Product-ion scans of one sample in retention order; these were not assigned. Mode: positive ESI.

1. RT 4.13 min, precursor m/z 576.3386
mz,intensity
70.063,218
86.094,507
129.099,163
155.079,368
183.144,394
211.139,257
231.164,478
342.196,601
342.694,189
356.195,246
390.722,630
391.224,251
404.718,999
405.220,724
410.242,255
447.264,311
447.761,179
461.259,263

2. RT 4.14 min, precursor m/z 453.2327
mz,intensity
70.063,158
120.077,999
121.081,121
141.098,83
143.114,153
166.082,431
169.092,92
171.110,110
199.103,351
217.129,736
218.129,162
227.097,726
228.101,83
245.123,500
268.160,123
298.172,84
326.166,218
374.164,93

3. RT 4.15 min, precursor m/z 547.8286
mz,intensity
70.063,194
86.094,232
110.069,138
159.088,137
169.128,122
183.145,346
231.165,216
240.152,326
313.686,662
314.185,244
327.681,168
328.184,184
362.213,342
362.712,223
376.208,999
376.709,496
377.211,114
410.247,122

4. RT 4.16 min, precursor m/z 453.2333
mz,intensity
70.063,139
72.079,119
120.078,999
121.078,113
136.072,99
143.114,153
166.082,494
171.109,124
199.104,316
217.128,758
218.131,146
227.097,697
228.101,114
245.123,558
268.160,135
298.171,157
316.155,95
326.164,194

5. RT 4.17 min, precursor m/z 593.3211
mz,intensity
343.158,999
344.164,573
345.171,267
466.223,61
467.232,54
468.238,94
469.245,76
470.255,323
471.258,76
591.304,154
593.321,140

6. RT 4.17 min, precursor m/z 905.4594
mz,intensity
136.073,304
181.093,276
199.103,199
217.128,202
227.098,468
245.122,143
268.161,219
292.123,206
326.166,414
330.195,372
471.215,163
491.240,999
492.243,297
570.280,122
641.374,122
735.355,599
736.361,319
905.460,367

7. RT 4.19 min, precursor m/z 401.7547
mz,intensity
70.064,118
86.094,137
110.068,697
138.065,65
166.057,162
178.129,274
183.146,179
211.139,103
223.150,863
224.154,98
229.147,92
234.115,84
251.146,999
252.146,159
261.127,73
330.184,91
348.196,82
364.227,107

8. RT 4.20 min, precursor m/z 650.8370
mz,intensity
136.072,594
155.077,262
183.144,335
184.105,213
212.098,801
217.129,719
219.129,360
235.139,624
245.123,376
252.129,345
263.134,556
299.129,332
337.216,990
365.211,816
413.194,494
430.222,999
609.327,380
610.328,213

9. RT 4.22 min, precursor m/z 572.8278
mz,intensity
70.063,145
110.068,268
120.077,81
171.146,120
180.097,155
199.139,141
223.148,125
229.116,155
229.149,999
230.152,87
244.088,70
245.123,72
259.123,188
342.174,136
343.153,157
347.180,71
365.185,97
565.288,101

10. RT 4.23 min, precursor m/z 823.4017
mz,intensity
120.077,443
159.109,347
212.134,260
231.165,313
295.136,452
323.164,633
392.184,999
393.185,336
395.223,356
410.195,578
473.201,279
491.250,279
578.270,462
640.353,728
641.356,283
673.329,264
775.377,317
776.375,270

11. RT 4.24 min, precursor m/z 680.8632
mz,intensity
70.064,66
110.067,91
171.072,58
183.144,41
189.082,98
217.077,184
223.151,46
229.150,999
230.153,139
251.144,66
316.144,55
365.185,40
445.184,40
478.266,42
494.225,42
559.222,49
607.306,44
672.308,67

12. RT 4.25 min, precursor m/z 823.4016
mz,intensity
120.078,230
159.109,345
226.114,250
295.131,402
295.169,200
323.164,493
392.185,999
395.220,372
410.194,425
473.200,342
578.270,331
578.763,256
583.229,210
640.351,584
641.355,284
725.844,212
775.374,311
775.873,292

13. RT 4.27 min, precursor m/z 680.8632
mz,intensity
70.063,96
110.068,141
159.088,58
171.072,72
183.145,40
189.084,102
217.077,189
223.150,48
229.150,999
230.154,184
251.145,62
316.142,55
445.178,43
494.224,56
559.229,45
607.309,43
672.308,49

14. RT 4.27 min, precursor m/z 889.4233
mz,intensity
120.077,298
187.104,240
295.134,252
295.171,235
296.154,304
313.145,248
323.166,676
392.184,999
395.222,289
410.195,478
491.254,335
572.232,368
640.353,985
641.357,435
677.298,340
677.798,261
874.404,263
874.906,257

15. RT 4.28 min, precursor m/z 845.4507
mz,intensity
183.145,404
211.140,546
216.093,708
217.077,999
217.129,308
234.104,956
242.144,456
347.185,324
452.279,409
557.319,895
558.320,271
566.791,343
615.318,654
615.817,386
671.859,469
672.358,317
809.363,352
845.448,274

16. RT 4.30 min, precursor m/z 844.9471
mz,intensity
86.094,232
183.144,470
211.139,575
216.093,759
217.077,999
217.129,248
234.103,798
235.138,241
242.145,435
324.222,242
347.185,419
452.275,298
557.318,693
566.792,220
615.318,529
615.819,353
671.857,259
809.362,308

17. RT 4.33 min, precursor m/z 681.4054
mz,intensity
70.064,116
169.130,999
170.135,112
183.145,135
197.125,662
211.140,170
273.075,110
310.208,189
342.232,236
343.237,56
367.222,128
510.796,92
511.299,93
559.317,86
559.820,71
615.861,128
616.366,137
681.408,412

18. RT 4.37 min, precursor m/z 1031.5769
mz,intensity
337.248,106
462.261,999
463.264,291
464.262,74
480.271,495
481.274,142
498.281,333
499.285,98
516.292,130
1031.577,83

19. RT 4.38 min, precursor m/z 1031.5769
mz,intensity
337.248,107
462.261,999
463.264,292
464.262,75
480.271,483
481.274,141
498.281,321
499.284,92
516.292,123
1031.578,73

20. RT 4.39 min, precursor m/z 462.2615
mz,intensity
126.019,699
157.099,198
159.113,234
185.129,237
199.145,288
201.161,200
208.060,350
209.129,344
211.144,219
213.159,369
225.159,200
227.141,529
227.174,254
295.237,183
319.237,414
337.248,914
338.253,370
462.262,999

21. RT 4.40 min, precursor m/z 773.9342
mz,intensity
319.237,53
337.247,240
338.250,62
462.261,999
463.264,301
464.263,94
480.271,237
481.274,73
498.280,117
516.292,40

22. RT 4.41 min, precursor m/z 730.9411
mz,intensity
169.130,999
183.145,120
197.125,759
211.140,168
231.166,221
310.207,188
367.229,122
441.299,138
510.795,257
511.295,180
559.321,322
559.821,243
615.861,361
616.363,346
616.866,100
672.404,222
672.903,197
730.941,487

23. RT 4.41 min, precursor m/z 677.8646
mz,intensity
150.054,310
171.146,560
199.104,213
199.141,999
200.143,143
227.099,528
245.124,151
249.122,247
326.166,164
342.176,328
427.264,122
455.257,342
456.261,114
472.286,143
475.214,231
555.320,114
583.316,609
584.318,213

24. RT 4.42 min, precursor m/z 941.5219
mz,intensity
136.073,404
181.094,271
197.125,138
211.140,140
231.166,150
275.098,140
292.124,763
421.165,631
441.299,277
617.283,140
730.364,175
730.941,191
731.442,159
825.941,177
826.441,171
882.482,148
882.983,128
941.522,999

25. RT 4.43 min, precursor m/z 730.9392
mz,intensity
70.064,92
169.130,999
170.133,122
183.145,135
197.124,663
211.140,147
231.165,186
310.206,162
510.792,228
511.294,160
559.317,242
559.821,180
615.859,268
616.360,219
616.861,102
672.400,129
672.903,136
730.939,345

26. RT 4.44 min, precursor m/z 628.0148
mz,intensity
110.068,323
136.072,271
183.145,999
201.119,212
211.140,663
229.113,215
245.182,268
251.145,239
292.124,231
342.232,789
343.156,482
402.217,201
444.760,203
456.238,197
507.282,325
565.299,493
593.292,738
594.295,256

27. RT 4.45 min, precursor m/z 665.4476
mz,intensity
70.063,41
86.094,45
183.145,615
184.148,72
211.140,946
212.143,131
245.181,147
306.212,70
324.221,176
325.225,44
342.232,999
343.235,214
421.273,125
455.315,95
534.355,61
552.364,77
665.447,570

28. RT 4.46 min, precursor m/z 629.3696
mz,intensity
70.063,228
86.094,183
110.068,378
183.145,999
201.119,241
211.140,579
229.113,264
245.182,261
251.144,227
342.232,749
343.154,526
353.690,166
444.757,167
507.283,268
507.784,189
565.297,496
593.292,793
594.296,250

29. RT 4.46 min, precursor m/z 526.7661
mz,intensity
72.079,82
120.077,999
121.081,95
141.099,93
166.082,339
169.093,208
199.103,234
217.129,446
219.144,428
227.098,520
245.123,414
247.139,282
265.148,91
316.159,148
318.174,116
326.165,173
374.164,101
471.214,148

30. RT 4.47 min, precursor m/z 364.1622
mz,intensity
72.079,44
103.051,245
120.078,999
121.080,70
171.076,51
221.090,41
222.097,62
228.099,41
284.129,49
285.119,69
317.133,63
326.138,360
340.134,53
349.140,46

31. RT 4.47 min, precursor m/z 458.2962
mz,intensity
70.064,100
86.094,104
110.069,160
166.057,187
178.131,75
183.146,207
211.140,178
223.151,242
233.135,63
234.119,209
251.145,999
252.148,161
261.130,104
279.139,104
364.227,691
365.231,183
376.190,432
377.192,111

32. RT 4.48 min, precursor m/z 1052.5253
mz,intensity
217.129,127
227.098,275
245.122,123
316.159,104
318.174,108
326.164,327
415.226,93
471.215,176
491.240,999
492.243,273
562.292,160
570.281,178
735.356,808
736.358,356
806.392,208
807.395,100
887.448,141
1052.525,551

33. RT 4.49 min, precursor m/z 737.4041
mz,intensity
70.063,105
110.068,114
183.145,666
189.083,158
211.139,550
217.077,378
245.181,189
251.145,117
316.144,123
342.232,999
343.235,226
461.726,129
559.225,106
566.792,123
607.308,93
615.317,209
615.819,167
672.307,129

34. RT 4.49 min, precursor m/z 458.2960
mz,intensity
70.063,144
86.094,131
110.068,167
132.099,78
166.058,286
178.129,72
183.145,229
211.139,160
223.151,221
234.119,187
251.144,999
252.148,169
261.131,84
279.138,110
364.227,680
365.230,115
376.191,438
377.190,92

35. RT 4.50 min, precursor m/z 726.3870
mz,intensity
150.055,189
169.129,293
197.124,623
199.103,464
227.098,999
228.100,158
249.120,249
295.183,192
296.191,753
297.195,142
326.165,486
342.174,266
395.257,380
455.257,312
475.212,517
492.307,155
583.311,533
584.314,215

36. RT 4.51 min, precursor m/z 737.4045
mz,intensity
70.063,126
110.068,171
183.145,739
189.083,153
211.140,650
217.077,440
245.181,222
251.145,133
316.145,122
342.232,999
343.235,219
461.726,130
559.226,108
566.792,111
607.308,98
615.318,192
615.817,136
672.308,144

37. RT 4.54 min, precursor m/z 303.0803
mz,intensity
107.047,317
135.041,160
151.073,398
153.050,89
163.035,460
164.041,53
167.031,883
168.033,101
169.060,73
186.064,63
201.087,44
229.081,999
230.082,117
241.043,53
257.075,87
258.077,44

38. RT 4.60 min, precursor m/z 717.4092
mz,intensity
169.129,269
197.125,674
199.104,479
227.097,999
231.167,192
295.186,160
296.191,679
297.197,249
326.167,345
342.175,373
395.257,298
427.264,206
455.255,251
457.258,622
458.264,150
492.307,173
583.312,413
584.318,209

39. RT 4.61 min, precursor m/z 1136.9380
mz,intensity
147.072,93
260.156,83
296.192,42
342.174,91
455.258,127
504.272,61
601.323,999
602.326,315
603.328,64
638.338,68
700.387,72
887.954,55
888.448,49
1032.589,104
1033.594,54

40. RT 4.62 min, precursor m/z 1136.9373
mz,intensity
147.073,87
260.155,88
296.192,45
342.175,107
455.258,140
456.258,42
504.272,70
601.323,999
602.326,325
603.328,62
638.338,69
700.388,76
887.948,42
888.452,57
1032.590,81
1033.589,50

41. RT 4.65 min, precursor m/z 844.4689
mz,intensity
183.146,315
187.140,999
188.143,116
211.140,384
215.135,449
217.077,58
245.181,135
251.147,66
316.181,110
342.232,926
343.235,195
431.205,152
494.229,68
552.366,81
607.310,57
779.421,58
809.361,57
844.468,137

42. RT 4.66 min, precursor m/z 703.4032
mz,intensity
72.078,160
86.094,595
136.072,999
169.131,233
181.094,220
183.145,294
197.125,176
199.177,676
211.142,201
227.172,696
231.164,788
258.103,251
292.124,755
390.230,153
407.256,143
421.167,389
647.325,480
683.383,155

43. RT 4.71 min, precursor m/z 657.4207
mz,intensity
86.095,66
120.077,55
130.063,55
159.088,999
160.092,167
187.081,69
199.177,236
227.174,235
245.181,101
272.171,505
273.176,113
300.163,293
368.229,83
413.247,310
414.235,86
431.261,83
432.263,63
526.327,72

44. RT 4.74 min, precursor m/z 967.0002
mz,intensity
136.072,312
169.132,194
217.127,258
227.097,660
235.140,343
245.122,323
249.122,213
263.133,196
296.191,232
326.165,473
342.174,277
427.263,200
455.258,299
475.213,873
583.313,999
584.312,301
638.335,363
888.448,200

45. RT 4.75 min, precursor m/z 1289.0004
mz,intensity
199.103,94
227.097,365
326.164,392
342.174,82
455.255,145
472.279,77
475.212,999
476.215,255
555.317,78
583.312,537
584.313,171
603.270,89
638.339,131
887.948,119
888.449,89
1032.591,95
1057.519,303
1058.521,154

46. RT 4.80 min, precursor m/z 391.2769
mz,intensity
107.083,145
119.082,159
133.097,209
135.113,307
145.097,180
147.113,296
157.098,150
159.113,631
161.129,350
173.129,264
177.124,182
185.129,143
195.133,189
199.144,193
213.161,181
337.246,291
355.256,999
356.260,230

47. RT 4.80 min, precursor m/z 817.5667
mz,intensity
159.112,50
337.246,130
355.257,999
356.259,257
357.265,42
373.267,494
374.271,142

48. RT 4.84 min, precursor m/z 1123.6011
mz,intensity
147.074,71
245.125,66
260.155,89
296.191,69
340.157,119
342.176,94
365.212,61
455.257,130
504.273,67
601.323,999
602.325,337
603.327,88
638.339,121
700.391,78
871.457,61
933.522,73
1032.588,189
1033.589,86

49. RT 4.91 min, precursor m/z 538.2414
mz,intensity
502.218,78
503.222,60
520.235,154
521.232,62
522.232,25
538.242,999

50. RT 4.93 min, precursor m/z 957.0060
mz,intensity
199.103,312
217.129,342
226.111,337
227.098,925
245.124,337
249.121,423
263.134,327
326.166,592
340.155,660
342.173,395
365.210,331
453.240,472
455.258,398
475.213,999
583.314,985
584.318,370
638.340,404
933.530,316

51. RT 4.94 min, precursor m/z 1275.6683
mz,intensity
227.098,336
296.192,91
326.165,275
340.155,105
409.235,104
455.255,150
475.213,999
476.216,227
537.293,89
583.312,598
584.317,211
638.339,259
639.342,110
867.949,93
1032.589,225
1033.593,111
1057.520,380
1058.524,209

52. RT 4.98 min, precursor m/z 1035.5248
mz,intensity
120.078,319
212.131,147
278.144,189
295.134,166
295.172,208
323.162,362
392.184,719
395.219,170
410.195,456
411.197,136
463.259,136
491.253,386
526.270,137
543.302,278
640.355,999
641.360,501
942.804,161
943.145,176

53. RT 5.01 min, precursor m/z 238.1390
mz,intensity
108.078,73
109.063,108
135.103,71
136.110,334
137.090,73
148.072,168
150.124,80
162.089,53
178.119,999
179.121,75
238.138,151

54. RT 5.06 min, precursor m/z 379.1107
mz,intensity
107.045,48
147.040,52
153.016,161
165.014,999
166.019,99
183.025,175
273.071,211
274.075,44
285.070,140

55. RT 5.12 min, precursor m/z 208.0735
mz,intensity
149.008,38
165.020,652
165.993,42
166.023,56
178.029,317
192.049,70
193.052,176
208.075,999

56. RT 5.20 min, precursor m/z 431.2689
mz,intensity
147.111,10
159.110,12
199.146,10
247.164,14
254.200,10
259.164,9
355.257,96
356.260,53
357.263,24
393.203,15
411.210,28
429.226,49
431.269,999

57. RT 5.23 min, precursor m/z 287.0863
mz,intensity
111.042,48
119.046,195
147.041,446
167.030,999
168.033,82
224.119,58
287.086,145

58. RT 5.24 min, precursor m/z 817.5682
mz,intensity
355.257,999
356.260,239
357.265,41
373.267,456
374.270,123

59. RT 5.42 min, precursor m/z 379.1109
mz,intensity
107.047,459
139.037,129
147.038,57
153.018,73
163.034,161
165.014,999
181.046,500
183.024,151
193.045,55
269.074,42
273.070,121
285.071,108
287.087,101

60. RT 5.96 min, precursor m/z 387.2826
mz,intensity
115.073,183
119.082,203
131.082,168
133.098,203
145.099,371
147.114,171
159.114,279
171.112,172
185.127,212
199.143,345
213.160,266
227.140,333
227.174,226
239.174,214
254.197,259
337.246,168
369.273,999
370.275,244

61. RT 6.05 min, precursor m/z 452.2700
mz,intensity
98.983,51
109.099,48
155.006,58
173.017,46
237.220,45
280.260,197
281.258,44
311.253,999
312.256,258

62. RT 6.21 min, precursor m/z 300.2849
mz,intensity
79.052,45
81.068,41
93.068,44
95.083,72
121.098,41
252.264,477
253.268,65
264.264,392
265.268,54
282.274,999
283.277,119

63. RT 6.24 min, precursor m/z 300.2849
mz,intensity
79.052,48
82.064,54
95.084,71
96.079,55
109.098,63
252.263,515
253.267,69
264.265,453
265.266,66
282.274,999
283.278,151

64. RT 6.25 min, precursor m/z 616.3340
mz,intensity
109.026,150
142.025,161
243.023,167
282.272,370
286.067,999
475.979,309
477.991,175
540.001,767
558.007,254

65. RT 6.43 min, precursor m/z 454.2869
mz,intensity
282.275,183
313.268,999
314.272,315

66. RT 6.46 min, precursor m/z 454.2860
mz,intensity
282.275,170
283.279,48
313.269,999
314.272,241

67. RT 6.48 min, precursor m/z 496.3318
mz,intensity
86.094,49
104.104,197
124.996,65
184.070,999
185.073,54
313.270,51
496.333,159

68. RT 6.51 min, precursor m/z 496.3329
mz,intensity
104.105,254
124.996,59
184.069,999
185.073,67
258.108,50
313.266,83
475.207,83
496.331,189

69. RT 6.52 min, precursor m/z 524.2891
mz,intensity
88.038,68
98.981,61
106.046,46
135.115,42
155.007,126
167.977,42
173.018,99
184.070,119
265.250,41
339.283,999
340.289,223
352.278,142

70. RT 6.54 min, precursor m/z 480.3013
mz,intensity
81.066,48
95.081,47
97.101,49
109.099,93
121.099,96
123.114,41
135.113,78
149.092,147
165.088,61
247.237,87
308.290,86
339.283,999
340.288,219

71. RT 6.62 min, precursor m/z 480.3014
mz,intensity
155.007,45
308.290,185
309.293,47
339.284,999
340.287,261

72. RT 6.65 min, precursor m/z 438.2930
mz,intensity
83.082,51
155.007,123
266.279,999
267.284,224
284.289,190
364.253,89
365.257,53
420.279,59
438.295,69

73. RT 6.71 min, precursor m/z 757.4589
mz,intensity
277.217,9
754.516,7
757.460,999

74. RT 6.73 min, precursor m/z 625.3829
mz,intensity
165.087,31
477.984,39
539.999,73
558.010,32
622.019,664
623.022,167
625.383,999

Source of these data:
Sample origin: Mus musculus
Instrument: impact
Sample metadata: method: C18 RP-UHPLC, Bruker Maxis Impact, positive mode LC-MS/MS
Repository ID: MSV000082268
